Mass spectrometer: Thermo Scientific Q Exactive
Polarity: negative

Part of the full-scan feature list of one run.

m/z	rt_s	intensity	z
127.997	930	5.2e4	-
196.073	930	4.8e4	-
391.021	930	4.6e4	-
150.067	930	4.5e4	-
148.063	930	4.5e4	-
87.020	930	4.5e4	-
76.012	930	4.3e4	-
139.051	930	4.1e4	-
136.863	930	4.0e4	-
127.051	930	3.7e4	-
112.051	930	3.7e4	-
94.972	930	3.7e4	-
122.061	930	3.7e4	-
83.044	930	3.6e4	-
102.020	930	3.5e4	-
107.036	930	3.3e4	-
104.035	930	3.1e4	-
83.050	930	3.0e4	-
74.988	930	2.9e4	-
112.015	930	2.9e4	-
224.803	931	4.7e4	-
303.233	931	6.7e4	-
279.233	931	4.5e4	-
314.946	931	4.2e4	-
215.837	932	9.3e4	-
313.931	932	6.8e4	-
177.040	932	5.9e4	-
278.000	932	5.4e4	-
96.976	932	1.9e5	-
298.931	933	7.0e4	-
179.056	933	6.6e4	-
115.004	933	5.5e4	-
254.959	933	5.3e4	-
175.025	933	4.5e4	-
227.129	933	3.5e4	-
237.950	933	3.5e4	-
114.936	934	2.2e5	-
134.895	934	2.0e5	-
96.939	934	1.4e5	-
143.915	934	1.0e5	-
140.964	934	1.0e5	-
173.009	934	9.0e4	-
98.972	934	8.6e4	-
114.934	934	6.5e4	-
136.892	934	6.0e4	-
205.035	934	5.9e4	-
189.040	934	3.8e4	-
121.072	934	3.4e4	-
505.988	934	3.2e4	-
118.927	934	3.0e4	-
99.926	934	1.7e5	-
314.905	934	1.4e5	-
117.929	934	1.3e5	-
198.918	934	9.1e4	-
412.882	934	6.2e4	-
217.836	934	4.3e4	-
434.864	934	4.0e4	-
216.928	935	2.8e5	-
194.030	935	2.7e5	1
274.872	935	1.9e5	-
102.056	935	1.0e5	-
163.025	935	8.9e4	-
336.887	935	7.9e4	-
178.884	935	7.4e4	-
80.963	935	4.9e4	-
174.937	935	4.6e4	-
118.999	935	3.6e4	-
356.862	935	3.5e4	-
198.893	935	3.0e4	-
197.895	935	1.3e5	-
292.923	935	1.1e5	-
236.903	935	1.1e5	-
158.925	935	5.1e4	-
116.983	936	8.0e4	-
190.935	936	7.1e4	-
114.020	936	5.0e4	-
242.080	936	4.9e4	-
334.880	936	4.3e4	-
168.043	936	4.0e4	-
276.895	936	3.7e4	-
272.924	936	3.6e4	-
159.965	937	1.7e5	-
314.880	937	1.1e5	-
161.914	937	3.1e4	-
156.998	937	1.6e5	-
135.045	937	8.4e4	-
154.940	937	5.7e4	-
358.887	937	4.2e4	-
191.105	938	5.0e4	-
120.035	938	2.9e5	1
117.056	938	2.9e5	-
116.035	938	2.8e5	-
131.071	938	1.9e5	-
92.034	938	1.8e5	-
92.975	938	1.7e5	-
130.051	938	1.5e5	-
100.004	938	1.0e5	-
144.067	938	9.6e4	-
158.082	938	9.0e4	-
118.051	938	8.9e4	-
110.025	938	6.9e4	-
72.993	938	5.7e4	-
131.091	938	5.2e4	-
305.160	938	4.2e4	-
139.020	938	4.1e4	-
215.051	938	3.5e4	-
112.999	938	3.4e4	-
121.073	938	3.3e4	-
104.035	938	3.1e4	-
96.939	939	1.6e5	-
99.047	939	8.8e4	-
299.201	939	8.3e4	-
271.228	939	7.8e4	-
88.040	939	7.5e4	-
138.067	939	5.2e4	-
185.072	939	4.3e4	-
129.077	939	3.6e4	-
134.097	939	3.4e4	-
140.977	939	3.2e4	-
153.067	939	3.1e4	-
167.082	939	3.1e4	-
253.217	939	2.8e4	-
280.910	940	4.5e4	-
97.000	941	1.8e5	-
380.869	941	3.5e4	-
141.071	941	1.0e5	-
94.951	943	3.7e4	-
115.921	943	3.6e4	-
194.820	943	3.0e4	-
96.939	946	1.2e5	-
191.105	947	3.7e4	-
295.993	947	3.0e4	-
96.939	947	1.1e5	-
141.071	947	9.2e4	-
155.064	947	6.4e4	-
95.011	947	4.3e4	-
78.982	947	3.5e4	-
194.994	947	3.1e4	-
176.944	948	5.6e4	-
198.983	948	4.4e4	-
338.887	948	3.2e4	-
179.038	949	3.0e5	-
295.997	949	4.0e4	-
236.988	949	3.8e4	-
260.910	949	3.6e4	-
135.045	949	1.0e5	-
140.963	949	1.0e5	-
346.260	949	7.2e4	-
301.217	949	7.0e4	-
352.213	949	3.8e4	-
199.947	949	3.2e4	-
156.936	949	3.0e4	-
215.051	949	3.0e4	-
79.957	951	3.0e4	-
120.038	952	4.5e4	-
200.943	952	1.2e5	-
137.987	953	3.1e4	-
288.950	954	6.6e4	-
356.898	954	3.5e4	-
98.956	956	4.6e4	-
293.997	957	1.3e5	-
154.940	957	7.5e4	-
278.921	957	6.6e4	-
190.936	957	3.2e4	-
78.936	957	3.1e4	-
135.045	957	9.1e4	-
175.946	957	9.1e4	-
141.071	960	1.0e5	-
155.063	960	7.9e4	-
271.228	960	5.4e4	-
116.035	961	1.2e5	-
92.034	961	1.0e5	-
118.051	961	7.3e4	-
130.051	961	6.7e4	-
372.971	961	6.7e4	-
144.067	961	5.2e4	-
158.082	961	4.5e4	-
127.997	961	4.0e4	-
95.010	962	6.2e4	-
127.948	962	5.7e4	-
140.964	963	9.3e4	-
96.939	964	8.2e4	-
120.987	964	3.1e4	-
124.052	966	1.7e5	-
269.212	966	1.1e5	-
297.243	966	8.5e4	-
224.165	966	8.0e4	-
271.228	966	7.2e4	-
97.000	967	8.6e4	-
213.964	971	7.6e4	-
124.052	979	1.5e5	-
269.212	979	1.1e5	-
135.051	979	1.0e5	-
131.091	979	5.8e4	-
141.071	980	1.0e5	-
194.993	980	4.4e4	-
152.986	981	4.0e4	-
116.035	982	1.1e5	-
92.034	982	9.7e4	-
164.072	982	6.7e4	-
141.030	982	3.0e4	-
94.951	983	6.9e4	-
98.025	985	2.5e5	-
124.052	985	1.8e5	-
116.035	985	1.4e5	-
92.034	985	1.1e5	-
130.051	985	7.4e4	-
144.067	985	5.8e4	-
158.082	985	4.2e4	-
197.012	985	3.6e4	-
191.113	985	3.0e4	-
120.035	988	3.0e5	-
92.034	988	7.5e4	-
197.093	988	3.3e4	-
154.940	988	9.0e4	-
191.105	991	2.9e4	-
76.970	992	2.6e5	-
155.064	994	1.0e5	-
95.011	994	7.0e4	-
130.061	996	1.8e5	-
124.052	999	1.2e5	-
297.243	999	5.9e4	-
154.940	1000	9.0e4	-
306.076	1001	3.0e4	-
141.071	1001	8.2e4	-
120.035	1002	2.9e5	-
76.012	1002	2.9e4	-
94.951	1005	7.7e4	-
194.818	1005	5.3e4	-
135.045	1006	1.0e5	-
177.903	1007	3.5e4	-
240.871	1007	3.5e4	-
140.964	1008	1.0e5	-
196.903	1008	1.4e5	-
154.940	1008	8.7e4	-
94.951	1008	7.6e4	-
194.818	1008	5.8e4	-
192.911	1009	2.8e5	-
274.880	1009	3.3e4	-
196.910	1010	9.1e4	-
273.883	1011	9.4e4	-
196.904	1011	9.3e4	-
95.010	1011	8.0e4	-
253.924	1011	4.0e4	-
141.071	1012	1.1e5	-
155.063	1012	9.3e4	-
94.951	1013	7.0e4	-
130.061	1015	2.2e5	-
124.052	1015	1.7e5	-
269.212	1015	1.4e5	-
92.034	1015	1.2e5	-
164.072	1015	8.3e4	-
224.165	1015	8.1e4	-
297.243	1015	7.9e4	-
346.260	1015	6.7e4	-
130.051	1015	6.7e4	-
271.228	1015	6.6e4	-
105.017	1015	6.3e4	-
77.015	1015	5.3e4	-
132.057	1015	3.6e4	-
191.113	1015	3.5e4	-
305.161	1015	3.1e4	-
235.181	1015	2.9e4	-
135.045	1017	9.6e4	-
140.964	1020	1.0e5	-
135.045	1021	9.0e4	-
97.001	1023	5.7e4	-
95.011	1023	5.5e4	-
194.994	1023	3.3e4	-
155.064	1025	8.2e4	-
135.045	1026	7.3e4	-
76.970	1026	2.9e5	-
303.233	1027	5.0e4	-
158.082	1027	4.5e4	-
125.055	1027	4.3e4	-
124.052	1029	1.8e5	-
135.045	1029	9.2e4	-
116.035	1029	9.2e4	-
125.036	1029	5.5e4	-
144.067	1029	5.2e4	-
124.040	1029	5.2e4	-
122.035	1029	4.3e4	-
165.078	1029	3.8e4	-
165.067	1029	3.6e4	-
120.987	1029	3.1e4	-
138.067	1029	3.0e4	-
269.212	1030	1.1e5	-
135.051	1030	1.1e5	-
271.228	1030	7.4e4	-
76.970	1030	2.8e5	-
92.034	1032	1.4e5	-
90.028	1032	6.0e4	-
127.997	1032	2.9e4	-
95.011	1032	5.7e4	-
138.971	1033	9.7e4	-
94.951	1033	7.2e4	-
135.045	1035	9.9e4	-
314.931	1040	6.4e4	-
300.870	1040	3.3e4	-
238.870	1040	2.9e4	-
140.963	1043	1.0e5	-
154.940	1043	1.0e5	-
96.939	1043	6.6e4	-
194.819	1043	5.3e4	-
141.070	1044	9.9e4	-
236.953	1047	3.4e5	-
173.957	1047	2.4e5	-
94.951	1047	8.6e4	-
270.935	1049	3.7e4	-
247.990	1049	4.1e4	-
330.902	1050	7.8e4	-
262.953	1050	3.5e4	-
94.951	1050	6.3e4	-
194.820	1050	3.8e4	-
111.020	1051	3.5e5	-
92.034	1051	9.7e4	-
96.939	1051	5.9e4	-
77.015	1051	5.5e4	-
118.051	1051	5.4e4	-
278.000	1052	1.5e5	-
235.913	1053	3.1e4	-
234.914	1054	2.9e5	-
141.070	1054	1.0e5	-
194.993	1054	4.7e4	-
127.997	1054	3.3e4	-
197.012	1054	3.0e4	-
95.976	1055	1.9e5	-
155.064	1055	9.6e4	-
95.010	1055	8.7e4	-
312.891	1055	7.1e4	-
97.000	1055	6.5e4	-
348.912	1055	4.9e4	-
315.927	1055	4.5e4	-
76.970	1055	3.2e5	-
286.912	1056	3.0e4	-
209.934	1057	3.0e4	-
188.905	1058	3.3e4	-
194.994	1058	3.6e4	-
76.970	1060	3.1e5	-
237.950	1060	1.6e5	-
135.045	1060	8.4e4	-
92.034	1061	6.8e4	-
237.958	1061	4.8e4	-
140.964	1062	7.6e4	-
232.925	1063	1.2e5	-
154.940	1063	9.4e4	-
94.951	1063	9.1e4	-
125.036	1063	6.0e4	-
346.260	1063	5.4e4	-
148.063	1063	5.1e4	-
138.067	1063	4.1e4	-
132.057	1063	4.0e4	-
111.056	1063	3.1e4	-
95.010	1064	9.2e4	-
174.962	1064	3.8e4	-
233.979	1066	4.2e4	-
153.067	1066	2.9e4	-
166.984	1066	1.6e5	-
124.052	1067	1.4e5	-
77.015	1067	6.1e4	-
151.061	1067	5.2e4	-
157.976	1067	4.6e4	-
84.009	1067	4.6e4	-
116.973	1067	3.4e4	-
279.233	1067	3.0e4	-
94.951	1069	1.1e5	-
172.885	1069	2.9e4	-
154.940	1069	1.1e5	-
210.932	1070	1.3e5	-
156.944	1071	7.5e4	-
335.902	1071	6.3e4	-
337.898	1071	5.8e4	-
136.991	1071	2.3e5	-
155.064	1071	1.0e5	-
157.006	1072	1.4e5	-
92.034	1072	9.0e4	-
130.051	1072	5.9e4	-
144.067	1072	5.4e4	-
118.051	1072	4.3e4	-
140.986	1072	3.4e4	-
197.012	1072	3.2e4	-
199.009	1072	3.1e4	-
191.113	1072	2.9e4	-
154.940	1072	1.2e5	-
140.963	1072	7.7e4	-
336.898	1073	2.5e5	-
94.951	1073	1.1e5	-
227.005	1073	4.5e4	-
357.938	1073	3.3e4	-
173.957	1074	2.6e5	-
459.327	1074	2.1e5	1
174.955	1074	1.8e5	-
155.947	1074	1.1e5	-
519.348	1074	6.8e4	1
300.968	1074	5.9e4	-
235.182	1074	2.9e4	-
165.041	1074	2.9e4	-
522.322	1074	6.3e4	1
130.957	1075	7.4e4	-
132.954	1075	3.3e4	-
